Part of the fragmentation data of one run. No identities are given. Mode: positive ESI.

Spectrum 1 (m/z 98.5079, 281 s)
96.0052 = 999,
86.9991 = 858,
86.0051 = 80,
87.9960 = 75,
89.9467 = 52

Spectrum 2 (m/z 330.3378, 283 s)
330.3375 = 999,
282.8850 = 170,
254.8880 = 75,
264.8732 = 53,
208.8813 = 51,
264.9055 = 45,
276.9437 = 40,
149.0587 = 36,
283.8753 = 33,
97.0126 = 32

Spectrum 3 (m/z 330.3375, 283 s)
330.3374 = 999,
282.8832 = 236,
246.8661 = 68,
264.8768 = 56,
177.0611 = 42,
236.8754 = 42,
284.8359 = 40,
95.0156 = 38,
264.8508 = 34,
308.9483 = 30

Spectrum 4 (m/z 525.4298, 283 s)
525.4301 = 999,
522.5955 = 111,
507.4229 = 107,
508.4229 = 70,
290.0665 = 46,
468.2634 = 46,
437.8225 = 44,
454.7279 = 42,
509.4253 = 42,
171.0045 = 37

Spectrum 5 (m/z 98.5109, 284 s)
86.9991 = 999,
96.0052 = 696,
90.9448 = 65,
87.0211 = 57,
95.0076 = 53,
97.0077 = 45,
88.9473 = 37,
89.9589 = 27

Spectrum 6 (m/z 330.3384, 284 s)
330.3396 = 999,
282.8819 = 329,
184.0891 = 64,
328.2608 = 53,
284.0609 = 51,
284.0954 = 50,
307.1982 = 46,
311.3139 = 45,
328.3876 = 42,
226.8857 = 39

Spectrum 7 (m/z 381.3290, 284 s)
381.3283 = 999,
341.0190 = 72,
115.9580 = 57,
342.8377 = 53,
145.0425 = 48,
243.8515 = 48,
150.9491 = 46,
226.2187 = 46,
322.3401 = 46,
263.7035 = 44

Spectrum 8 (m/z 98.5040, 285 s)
86.9990 = 999,
96.0054 = 935,
90.9406 = 86,
95.0010 = 46,
78.0048 = 44,
86.0000 = 43,
89.9334 = 32

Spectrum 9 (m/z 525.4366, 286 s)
507.4155 = 999,
508.4246 = 537,
509.4042 = 418,
405.3824 = 337,
456.9895 = 262,
522.5604 = 237,
523.6022 = 237,
247.0204 = 231,
232.9613 = 225,
507.9915 = 225

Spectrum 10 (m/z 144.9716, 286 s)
121.9624 = 999,
131.9548 = 105,
123.9619 = 74,
117.9590 = 66,
122.0166 = 33,
122.9694 = 29,
115.9571 = 26,
123.9433 = 20,
118.9334 = 19

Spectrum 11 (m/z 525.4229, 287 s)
525.4269 = 999,
507.4169 = 202,
508.4251 = 163,
522.5970 = 118,
509.3860 = 102,
271.1331 = 56,
523.6072 = 49,
308.8478 = 46,
478.9935 = 46,
422.0111 = 45

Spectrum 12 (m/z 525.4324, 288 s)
525.4276 = 999,
507.4188 = 113,
508.4258 = 51,
509.3991 = 49,
523.6019 = 45,
451.1477 = 41,
341.4231 = 31,
379.2679 = 31,
440.8012 = 31,
169.2083 = 30

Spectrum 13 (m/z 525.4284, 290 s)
525.4277 = 999,
507.4123 = 127,
508.4233 = 108,
522.5938 = 43,
509.3883 = 37,
271.1281 = 35,
480.0938 = 28,
266.1098 = 25,
351.2993 = 23,
508.5053 = 23

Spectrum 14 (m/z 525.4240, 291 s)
525.4257 = 999,
507.4130 = 113,
508.4177 = 109,
509.3935 = 65,
439.3144 = 43,
294.2979 = 41,
438.2865 = 38,
510.3860 = 37,
522.6077 = 36,
504.0831 = 31

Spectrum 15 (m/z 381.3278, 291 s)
381.3292 = 999,
133.9659 = 53,
330.8216 = 45,
115.9550 = 41,
338.7457 = 41,
190.0602 = 40,
336.1725 = 40,
350.1385 = 38,
295.1280 = 37,
324.8995 = 36

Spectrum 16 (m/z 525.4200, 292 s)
525.4276 = 999,
507.4156 = 359,
508.4103 = 128,
271.1319 = 111,
509.4242 = 79,
509.3826 = 42,
379.1762 = 41,
510.3954 = 40,
367.2274 = 36,
204.0290 = 32

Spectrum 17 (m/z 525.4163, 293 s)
507.4141 = 999,
508.4184 = 250,
509.4185 = 250,
495.0458 = 151,
522.5956 = 148,
523.5887 = 134,
509.3900 = 123,
472.2187 = 116,
221.0773 = 109,
115.9618 = 106

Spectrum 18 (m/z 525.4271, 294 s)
525.4275 = 999,
507.4199 = 358,
508.4214 = 152,
510.4075 = 102,
509.4091 = 84,
271.1371 = 74,
522.5887 = 60,
410.9194 = 55,
170.9406 = 44,
437.4695 = 44

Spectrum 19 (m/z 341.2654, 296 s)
341.2692 = 999,
207.9876 = 107,
339.1168 = 107,
172.9531 = 97,
304.2384 = 91,
163.0712 = 87,
292.1019 = 84,
204.9845 = 81,
257.0720 = 81,
91.0506 = 78

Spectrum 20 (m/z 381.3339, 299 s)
381.3303 = 999,
363.3139 = 104,
296.7701 = 69,
370.9984 = 64,
345.2563 = 56,
347.2880 = 54,
248.9009 = 53,
115.9578 = 51,
145.0349 = 49,
151.9824 = 44

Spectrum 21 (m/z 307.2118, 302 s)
307.2136 = 999,
223.1171 = 350,
305.1571 = 231,
239.1115 = 162,
283.1706 = 142,
155.0027 = 84,
241.1195 = 81,
171.0026 = 65,
153.0022 = 62,
155.0265 = 62

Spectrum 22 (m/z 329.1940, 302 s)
307.2132 = 999,
223.1165 = 405,
308.2153 = 384,
239.1113 = 360,
329.1963 = 343,
171.0136 = 271,
153.0021 = 233,
327.1677 = 168,
137.0035 = 161,
309.2119 = 113

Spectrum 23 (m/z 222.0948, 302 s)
169.0406 = 999,
131.9710 = 662,
155.9697 = 662,
171.0107 = 589,
137.0095 = 536,
153.0025 = 536,
140.9452 = 473,
168.0339 = 400,
211.0943 = 400,
142.0111 = 389

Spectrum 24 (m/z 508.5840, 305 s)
508.5806 = 999,
466.3282 = 92,
421.0151 = 78,
256.3243 = 74,
389.1760 = 72,
188.9625 = 62,
200.9778 = 62,
271.0022 = 62,
477.4934 = 60,
492.3056 = 60

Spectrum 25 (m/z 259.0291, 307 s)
225.0423 = 999,
243.9278 = 955,
257.2711 = 910,
227.0307 = 621,
220.8842 = 555,
223.0619 = 533,
195.9637 = 488,
196.9712 = 488,
208.8939 = 444,
187.1057 = 400

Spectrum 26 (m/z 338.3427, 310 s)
338.3396 = 999,
223.0922 = 262,
142.1238 = 237,
145.1120 = 237,
107.9608 = 220,
177.1402 = 220,
200.9696 = 220,
327.0491 = 220,
336.1436 = 203,
336.1687 = 203

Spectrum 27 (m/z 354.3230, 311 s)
331.2992 = 999,
354.3214 = 658,
332.3043 = 306,
313.2920 = 171,
349.3115 = 171,
79.0178 = 123,
295.2862 = 105,
95.0119 = 95,
97.0969 = 95,
111.1095 = 88

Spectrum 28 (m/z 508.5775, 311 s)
508.5845 = 999,
367.2757 = 54,
267.0013 = 51,
479.1990 = 45,
501.2488 = 43,
505.4209 = 43,
336.8488 = 42,
403.2253 = 42,
484.0762 = 40,
488.8972 = 40

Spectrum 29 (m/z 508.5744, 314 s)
508.5802 = 999,
344.1686 = 71,
429.3384 = 63,
506.1302 = 57,
409.2298 = 54,
470.5475 = 47,
442.8257 = 45,
505.2578 = 45,
481.8117 = 43,
487.7933 = 42

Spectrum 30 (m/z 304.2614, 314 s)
292.1696 = 999,
131.9302 = 964,
172.9794 = 895,
222.1460 = 861,
256.8787 = 654,
274.9327 = 620

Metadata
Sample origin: Homo sapiens
Mass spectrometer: maXis
Sample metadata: run type: standard
Project: DrugMetabolism
MassIVE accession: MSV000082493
